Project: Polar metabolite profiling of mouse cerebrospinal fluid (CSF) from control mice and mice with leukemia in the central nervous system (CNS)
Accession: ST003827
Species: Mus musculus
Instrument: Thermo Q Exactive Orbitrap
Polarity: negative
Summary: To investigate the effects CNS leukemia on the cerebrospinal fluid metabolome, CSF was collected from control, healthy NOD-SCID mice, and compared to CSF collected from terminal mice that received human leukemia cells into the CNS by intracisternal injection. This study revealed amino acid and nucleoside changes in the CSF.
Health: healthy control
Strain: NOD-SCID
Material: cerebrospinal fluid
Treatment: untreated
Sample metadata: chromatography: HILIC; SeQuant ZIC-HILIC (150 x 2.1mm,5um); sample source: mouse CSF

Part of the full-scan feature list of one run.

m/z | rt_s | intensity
245.015 | 364 | 3.2e6
276.017 | 365 | 4.4e6
395.995 | 365 | 2.4e6
813.925 | 365 | 1.4e6
146.046 | 365 | 8.4e5
149.046 | 365 | 7.8e5
288.917 | 365 | 6.9e5
275.041 | 365 | 6.0e5
259.970 | 365 | 5.0e5
257.996 | 366 | 2.0e6
116.035 | 366 | 1.1e6
166.054 | 366 | 8.7e5
119.035 | 368 | 1.1e6
124.987 | 368 | 6.7e5
395.107 | 368 | 6.0e5
305.970 | 368 | 4.7e5
316.040 | 369 | 1.9e6
122.025 | 369 | 8.7e5
243.051 | 369 | 7.8e5
594.979 | 369 | 7.2e5
349.060 | 369 | 6.5e5
84.332 | 369 | 5.2e5
246.023 | 371 | 1.7e6
277.009 | 371 | 1.5e6
394.916 | 371 | 1.5e6
215.995 | 371 | 7.4e5
102.020 | 371 | 6.3e5
229.035 | 371 | 5.6e5
271.035 | 371 | 5.6e5
253.035 | 371 | 4.4e5
812.923 | 373 | 3.2e6
394.885 | 373 | 8.7e5
273.005 | 373 | 8.2e5
131.035 | 373 | 8.1e5
168.984 | 373 | 7.9e5
394.825 | 373 | 7.7e5
160.062 | 373 | 6.5e5
198.986 | 373 | 5.6e5
277.018 | 373 | 5.5e5
161.036 | 373 | 5.4e5
396.934 | 374 | 9.4e5
761.970 | 374 | 9.2e5
295.885 | 374 | 7.9e5
146.018 | 374 | 6.8e5
123.902 | 374 | 5.7e5
303.053 | 376 | 1.0e6
141.019 | 376 | 1.0e6
417.950 | 376 | 5.8e5
246.067 | 376 | 4.8e5
258.975 | 376 | 4.6e5
203.083 | 377 | 1.0e6
85.029 | 377 | 9.0e5
814.920 | 377 | 7.3e5
120.999 | 377 | 5.7e5
211.025 | 377 | 5.7e5
84.332 | 377 | 5.1e5
148.044 | 379 | 4.1e6
394.761 | 379 | 1.6e6
586.992 | 379 | 1.4e6
395.015 | 379 | 1.1e6
168.013 | 379 | 6.8e5
509.015 | 379 | 6.3e5
237.125 | 379 | 6.1e5
130.023 | 379 | 5.6e5
274.980 | 379 | 5.2e5
584.977 | 379 | 5.1e5
154.058 | 381 | 2.4e6
99.009 | 381 | 2.0e6
136.040 | 381 | 1.6e6
153.992 | 381 | 1.1e6
287.058 | 381 | 8.0e5
178.072 | 381 | 6.7e5
366.971 | 381 | 4.8e5
320.067 | 381 | 4.7e5
394.878 | 382 | 6.4e5
172.025 | 382 | 1.8e6
394.756 | 382 | 1.8e6
277.057 | 382 | 6.6e5
89.002 | 382 | 6.1e5
80.965 | 382 | 5.8e5
269.031 | 382 | 5.4e5
525.009 | 382 | 5.0e5
171.005 | 384 | 3.6e6
625.952 | 384 | 2.5e6
395.169 | 384 | 1.2e6
201.088 | 384 | 8.8e5
127.015 | 384 | 7.2e5
426.938 | 385 | 3.6e6
229.016 | 385 | 4.5e5
566.978 | 385 | 1.1e6
148.033 | 385 | 6.5e5
156.001 | 385 | 6.1e5
243.051 | 385 | 5.5e5
229.959 | 385 | 4.5e5
159.030 | 387 | 3.7e6
71.014 | 387 | 3.4e6
100.040 | 387 | 2.6e6
187.049 | 387 | 8.9e5
154.963 | 387 | 6.0e5
582.018 | 387 | 5.4e5
834.904 | 387 | 5.0e5
181.072 | 387 | 5.0e5
91.029 | 388 | 2.0e6
98.025 | 388 | 1.1e6
627.949 | 388 | 5.4e5
270.102 | 388 | 4.8e5
427.940 | 390 | 5.5e5
89.002 | 390 | 6.9e5
237.062 | 390 | 5.7e5
584.018 | 391 | 8.5e5
161.009 | 392 | 3.8e6
243.032 | 392 | 2.9e6
286.919 | 392 | 1.8e6
289.037 | 392 | 1.7e6
458.902 | 392 | 1.5e6
217.053 | 392 | 1.2e6
275.058 | 392 | 8.7e5
157.062 | 392 | 8.4e5
288.918 | 392 | 8.1e5
229.977 | 392 | 7.9e5
242.036 | 392 | 6.5e5
306.967 | 392 | 6.3e5
148.033 | 392 | 5.7e5
556.982 | 392 | 4.7e5
242.078 | 392 | 4.3e5
235.046 | 393 | 8.3e5
583.016 | 393 | 2.3e6
115.021 | 393 | 1.4e6
257.976 | 393 | 9.1e5
139.051 | 393 | 8.9e5
214.053 | 393 | 7.5e5
146.018 | 393 | 6.7e5
245.048 | 393 | 6.4e5
297.883 | 393 | 6.1e5
203.037 | 393 | 4.9e5
158.046 | 393 | 4.5e5
216.057 | 393 | 4.4e5
337.042 | 394 | 1.4e6
359.080 | 394 | 1.2e6
280.104 | 395 | 5.5e5
142.051 | 395 | 5.3e5
584.977 | 395 | 5.1e5
219.068 | 395 | 4.7e5
422.997 | 396 | 5.2e6
379.007 | 396 | 3.1e6
226.018 | 396 | 8.8e5
262.046 | 396 | 1.1e6
89.026 | 398 | 2.6e6
149.046 | 398 | 5.1e5
260.046 | 400 | 2.8e6
163.061 | 400 | 2.7e6
172.025 | 400 | 2.2e6
141.019 | 400 | 1.3e6
201.058 | 400 | 9.4e5
89.047 | 400 | 5.5e5
355.052 | 401 | 1.1e6
277.074 | 401 | 7.9e5
224.086 | 401 | 7.2e5
222.098 | 401 | 4.8e5
198.041 | 403 | 7.4e5
103.040 | 404 | 5.1e6
75.009 | 404 | 4.8e6
395.180 | 404 | 1.0e6
395.995 | 404 | 9.3e5
395.015 | 404 | 5.7e5
307.004 | 404 | 5.3e5
335.079 | 404 | 5.0e5
231.990 | 404 | 4.8e5
118.999 | 404 | 4.7e5
260.981 | 404 | 4.5e5
179.056 | 406 | 1.2e6
89.028 | 406 | 1.2e6
111.009 | 407 | 3.8e6
89.027 | 407 | 1.4e6
243.062 | 407 | 1.4e6
395.174 | 407 | 5.7e5
460.901 | 409 | 8.1e5
221.067 | 410 | 7.2e5
393.086 | 411 | 5.1e5
155.010 | 414 | 2.6e6
184.025 | 414 | 4.8e5
111.020 | 415 | 8.9e5
148.062 | 415 | 6.0e5
569.986 | 415 | 4.9e5
287.041 | 417 | 3.2e6
148.994 | 417 | 8.8e5
173.001 | 419 | 7.3e5
160.025 | 419 | 4.8e5
366.040 | 419 | 4.6e5
288.044 | 419 | 4.5e5
306.064 | 420 | 7.9e5
134.046 | 420 | 7.5e5
451.074 | 420 | 7.3e5
317.033 | 420 | 6.4e5
178.044 | 420 | 5.5e5
568.983 | 421 | 1.2e6
127.999 | 422 | 7.9e5
435.079 | 423 | 5.0e5
173.002 | 423 | 9.7e5
365.037 | 425 | 3.1e6
